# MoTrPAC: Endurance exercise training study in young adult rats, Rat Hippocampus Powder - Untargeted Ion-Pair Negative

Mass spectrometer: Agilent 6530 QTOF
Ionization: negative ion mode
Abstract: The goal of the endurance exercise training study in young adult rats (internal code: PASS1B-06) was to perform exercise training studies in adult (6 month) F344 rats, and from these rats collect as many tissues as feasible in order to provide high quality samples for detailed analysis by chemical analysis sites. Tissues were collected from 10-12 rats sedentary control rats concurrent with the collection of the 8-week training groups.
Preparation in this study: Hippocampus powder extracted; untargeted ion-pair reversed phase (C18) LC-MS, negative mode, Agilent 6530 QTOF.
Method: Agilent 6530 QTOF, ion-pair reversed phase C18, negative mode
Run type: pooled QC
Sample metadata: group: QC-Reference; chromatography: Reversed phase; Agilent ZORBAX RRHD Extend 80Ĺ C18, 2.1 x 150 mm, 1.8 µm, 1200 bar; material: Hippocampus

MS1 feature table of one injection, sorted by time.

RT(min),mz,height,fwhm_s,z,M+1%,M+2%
9.99,640.028,1.1e3,6,-,-,-
10.02,674.083,9.7e2,9,1,61,-
10.07,684.139,2.0e3,7,-,-,-
10.16,143.992,1.2e3,17,-,-,-
10.19,472.000,1.1e3,12,-,-,-
10.26,124.984,1.5e3,9,-,-,-
10.26,741.804,1.1e3,11,-,-,-
10.27,511.008,1.0e3,16,-,-,-
10.29,856.571,1.1e3,37,-,-,-
10.31,326.193,1.2e3,19,-,-,-
10.34,381.008,1.2e3,4,-,-,-
10.36,859.547,1.2e3,17,1,59,-
10.36,443.251,1.2e3,10,-,-,-
10.36,463.011,1.1e3,31,-,-,-
10.36,469.030,1.0e3,27,-,-,-
10.37,1051.946,3.9e3,4,1,29,-
10.37,996.012,2.7e3,4,-,-,-
10.37,955.972,1.7e3,5,-,-,-
10.37,1062.018,1.4e3,7,-,-,-
10.37,387.026,1.3e3,22,-,-,-
10.44,464.098,3.2e3,6,-,-,-
10.44,486.078,1.7e3,4,-,-,-
10.54,735.240,1.3e3,5,-,-,-
10.54,871.249,1.3e3,5,-,-,-
10.54,531.122,1.0e3,6,-,-,-
10.54,1024.954,9.9e2,6,-,-,-
10.56,1166.361,3.9e3,4,1,78,22
10.56,968.192,3.6e3,6,1,52,28
10.56,855.000,2.5e3,7,-,-,-
10.56,880.241,2.0e3,5,1,68,-
10.56,1163.386,1.7e3,5,1,81,-
10.56,820.215,1.5e3,5,1,54,-
10.56,817.244,1.4e3,4,1,54,-
10.56,676.120,1.4e3,7,-,-,-
10.56,530.040,1.4e3,7,-,-,-
10.56,939.980,1.3e3,6,-,-,-
10.56,962.239,1.1e3,5,1,62,-
10.56,585.126,1.1e3,7,-,-,-
10.56,449.119,1.1e3,5,-,-,-
10.56,679.096,9.8e2,6,-,-,-
10.57,512.115,3.9e3,6,1,21,-
10.57,685.044,3.8e3,6,1,24,-
10.57,770.022,3.3e3,7,1,35,-
10.57,591.143,3.1e3,7,1,35,-
10.57,594.119,2.8e3,7,1,27,-
10.57,1053.168,2.0e3,6,1,70,-
10.57,959.267,1.9e3,5,-,-,-
10.57,1138.143,1.5e3,6,1,84,-
10.57,667.131,1.3e3,6,-,-,-
10.57,509.072,1.0e3,4,-,-,-
10.57,965.214,9.9e2,6,-,-,-
10.59,597.094,1.5e3,7,-,-,-
10.59,673.148,1.5e3,8,-,-,-
10.59,497.179,1.3e3,4,-,-,-
10.61,225.928,1.5e3,12,-,-,-
10.61,231.944,1.2e3,17,-,-,-
10.62,571.854,2.2e3,13,-,-,-
10.62,877.924,1.5e3,7,-,-,-
10.62,432.126,1.2e3,4,-,-,-
10.62,685.987,9.8e2,4,-,-,-
10.64,601.008,2.5e3,7,-,-,-
10.64,622.991,2.0e3,5,-,-,-
10.64,486.876,2.0e3,7,-,-,-
10.64,316.921,1.9e3,11,-,-,-
10.64,707.968,1.9e3,6,-,-,-
10.64,401.898,1.8e3,12,-,-,-
10.64,792.947,1.7e3,5,-,-,-
10.64,962.899,1.1e3,5,-,-,-
10.64,1047.877,1.1e3,6,-,-,-
10.64,953.039,1.0e3,8,-,-,-
10.66,741.809,2.4e3,9,-,-,-
10.66,826.787,1.9e3,10,-,-,-
10.66,656.832,1.6e3,14,-,-,-
10.66,686.142,1.3e3,5,1,34,-
10.66,1081.718,1.2e3,8,-,-,-
10.66,1132.854,1.0e3,5,-,-,-
10.67,911.764,1.6e3,9,-,-,-
10.67,794.081,1.0e3,6,-,-,-
10.69,996.740,1.8e3,10,-,-,-
10.72,806.133,3.8e3,7,1,37,16
10.72,891.108,1.8e3,6,-,-,-
10.72,991.205,1.5e3,7,1,60,31
10.72,976.087,1.1e3,6,-,-,-
10.74,869.127,9.8e2,8,-,-,-
10.79,505.989,1.4e3,13,-,-,-
10.82,417.117,1.3e3,8,-,-,-
10.87,766.066,3.1e3,6,1,23,-
11.17,446.198,1.0e3,7,-,-,-
11.19,194.989,3.5e3,7,-,-,-
11.19,459.194,1.3e3,7,-,-,-
11.20,178.977,4.1e3,6,-,-,-
11.20,100.934,2.8e3,14,-,-,-
11.20,241.011,2.2e3,6,-,-,-
11.22,84.991,2.9e3,7,-,-,-
11.22,115.921,2.3e3,21,-,-,-
11.22,443.182,2.0e3,6,1,19,-
11.22,99.926,1.4e3,5,-,-,-
11.24,133.923,1.2e3,7,-,-,-
11.25,395.149,1.6e3,23,1,39,-
11.25,1146.067,1.2e3,9,1,45,-
11.27,1124.088,2.0e3,7,1,47,20
11.27,209.005,1.7e3,8,-,-,-
11.29,1093.156,3.6e3,7,1,44,29
11.29,112.986,2.5e3,13,-,-,-
11.29,1115.139,2.3e3,8,1,58,30
11.29,377.190,2.0e3,11,-,-,-
11.29,116.929,1.9e3,13,-,-,-
11.29,259.000,1.2e3,8,-,-,-
11.30,226.994,1.8e3,18,-,-,-
11.30,1137.119,1.6e3,8,1,60,34
11.30,1159.102,1.4e3,8,1,50,22
11.34,161.914,1.9e3,19,-,-,-
11.35,132.924,3.5e3,51,-,-,-
11.35,911.762,3.2e3,7,-,-,-
11.35,656.830,3.1e3,8,-,-,-
11.35,996.739,2.9e3,9,-,-,-
11.35,895.047,1.8e3,6,-,-,-
11.35,873.066,1.3e3,5,1,42,-
11.35,982.013,1.2e3,10,-,-,-
11.35,810.069,1.1e3,7,1,37,-
11.35,1149.978,1.1e3,6,-,-,-
11.35,868.061,1.0e3,7,-,-,-
11.37,826.785,3.3e3,7,-,-,-
11.37,741.808,3.0e3,8,-,-,-
11.37,788.088,3.0e3,6,1,31,-
11.37,1081.718,2.8e3,8,-,-,-
11.37,571.853,2.5e3,9,-,-,-
11.37,486.875,2.1e3,7,-,-,-
11.37,1166.694,2.0e3,10,-,-,-
11.37,1065.001,1.7e3,5,-,-,-
11.37,1038.016,9.5e2,13,-,-,-
11.40,316.921,2.8e3,37,-,-,-
11.40,401.897,2.1e3,10,-,-,-
11.49,399.323,2.8e3,9,1,25,-
11.49,402.297,2.2e3,8,-,-,-
11.50,808.119,2.6e3,6,1,23,11
11.50,339.302,1.8e3,6,1,31,-
11.52,369.240,1.3e3,4,-,-,-
11.54,231.944,2.0e3,8,-,-,-
11.54,1052.035,1.1e3,9,-,-,-
11.54,119.035,9.6e2,6,-,-,-
11.55,919.024,1.2e3,6,1,45,-
11.57,1137.012,1.1e3,6,-,-,-
11.65,168.990,2.8e3,6,-,-,-
11.65,469.030,1.1e3,8,-,-,-
11.67,477.184,3.3e3,6,-,-,-
11.75,357.313,2.3e3,6,1,24,-
11.77,486.878,1.5e3,12,-,-,-
11.80,485.335,1.6e3,7,-,-,-
11.82,1081.719,2.1e3,30,-,-,-
11.84,259.001,2.1e3,7,-,-,-
11.89,180.990,1.9e3,11,-,-,-
11.90,741.809,2.2e3,33,-,-,-
11.92,244.986,2.6e3,11,-,-,-
11.92,509.189,1.4e3,10,-,-,-
11.94,276.992,1.2e3,10,-,-,-
11.95,390.001,9.7e2,18,-,-,-
11.97,656.832,2.4e3,22,-,-,-
11.97,511.018,1.0e3,22,-,-,-
11.99,826.787,2.6e3,22,-,-,-
11.99,1166.696,1.8e3,29,-,-,-
11.99,343.260,1.4e3,8,-,-,-
12.02,944.000,2.9e3,6,2,98,-
12.04,808.598,1.1e3,15,-,-,-
12.04,953.041,1.0e3,23,-,-,-
12.04,954.990,1.0e3,5,1,63,-
12.05,357.312,2.0e3,6,-,-,-
12.07,231.944,1.6e3,27,-,-,-
12.10,551.033,1.6e3,8,-,-,-
12.12,387.026,2.1e3,7,-,-,-
12.12,472.004,2.0e3,6,-,-,-
12.12,669.008,1.8e3,10,-,-,-
12.12,629.994,1.6e3,10,-,-,-
12.12,511.013,1.4e3,5,-,-,-
12.12,858.131,1.3e3,6,-,-,-
12.12,285.254,1.0e3,6,-,-,-
12.12,474.977,9.7e2,17,-,-,-
12.14,545.016,2.6e3,10,-,-,-
12.14,422.998,2.2e3,16,-,-,-
12.14,587.004,2.0e3,19,-,-,-
12.14,671.979,1.4e3,8,-,-,-
12.14,592.952,1.2e3,14,-,-,-
12.14,632.972,1.1e3,9,-,-,-
12.14,554.006,1.1e3,9,-,-,-
12.15,589.979,1.9e3,16,-,-,-
12.15,383.983,1.4e3,10,-,-,-
12.15,299.006,1.4e3,16,-,-,-
12.15,541.976,1.4e3,9,-,-,-
12.15,425.972,1.3e3,14,-,-,-
12.15,744.994,1.3e3,8,-,-,-
12.15,583.963,1.3e3,11,-,-,-
12.15,665.965,1.2e3,10,-,-,-
12.15,623.976,1.0e3,8,-,-,-
12.17,381.010,3.1e3,14,-,-,-
12.17,580.987,2.7e3,9,1,17,-
12.17,547.990,2.4e3,10,-,-,-
12.17,465.987,2.3e3,14,-,-,-
12.17,505.002,2.2e3,15,-,-,-
12.17,538.999,2.2e3,10,-,-,-
12.17,627.019,2.2e3,22,1,21,-
